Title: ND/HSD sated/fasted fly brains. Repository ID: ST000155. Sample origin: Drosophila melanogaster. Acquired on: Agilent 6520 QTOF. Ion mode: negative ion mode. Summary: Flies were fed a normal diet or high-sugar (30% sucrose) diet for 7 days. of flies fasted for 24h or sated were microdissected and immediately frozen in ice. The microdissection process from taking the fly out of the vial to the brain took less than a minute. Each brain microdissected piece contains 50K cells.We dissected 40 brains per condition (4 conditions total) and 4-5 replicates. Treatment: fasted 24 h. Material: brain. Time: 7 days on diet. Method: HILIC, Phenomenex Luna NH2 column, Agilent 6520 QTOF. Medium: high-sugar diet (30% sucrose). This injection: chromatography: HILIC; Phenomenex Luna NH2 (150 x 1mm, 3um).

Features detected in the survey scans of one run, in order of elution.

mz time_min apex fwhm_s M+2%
710.979 31.92 6.8e2 9 -
212.077 31.92 6.4e2 12 -
457.832 31.94 1.3e3 95 -
330.918 31.94 6.6e2 6 -
710.972 31.99 1.1e3 10 -
186.975 31.99 8.6e2 19 -
413.876 31.99 8.0e2 17 -
171.139 32.01 1.4e3 160 -
434.098 32.04 7.4e2 16 -
152.934 32.04 6.7e2 19 -
594.779 32.06 8.4e2 33 -
330.913 32.06 7.2e2 14 -
253.019 32.07 8.7e2 109 -
638.784 32.07 8.1e2 58 -
399.861 32.07 6.9e2 50 -
227.201 32.11 6.9e2 52 -
199.171 32.12 8.5e2 34 -
177.043 32.14 7.2e2 5 -
417.073 32.16 9.6e2 42 -
209.068 32.16 7.4e2 15 -
283.265 32.17 1.4e3 152 -
430.833 32.19 8.9e2 50 -
294.888 32.21 8.4e2 22 -
311.906 32.21 7.3e2 32 -
115.077 32.22 1.1e3 69 -
434.971 32.22 7.4e2 82 -
439.870 32.24 8.1e2 10 -
186.973 32.24 7.8e2 7 -
233.923 32.26 1.6e3 39 -
358.876 32.26 7.6e2 9 -
416.874 32.29 6.5e2 19 -
270.880 32.32 1.5e3 10 -
194.935 32.32 1.1e3 13 -
380.908 32.32 6.7e2 11 -
520.844 32.32 6.5e2 24 -
1015.985 32.34 1.2e3 106 -
193.054 32.34 1.1e3 46 -
358.881 32.36 8.5e2 42 -
257.926 32.39 1.1e3 19 -
288.909 32.41 1.9e3 16 -
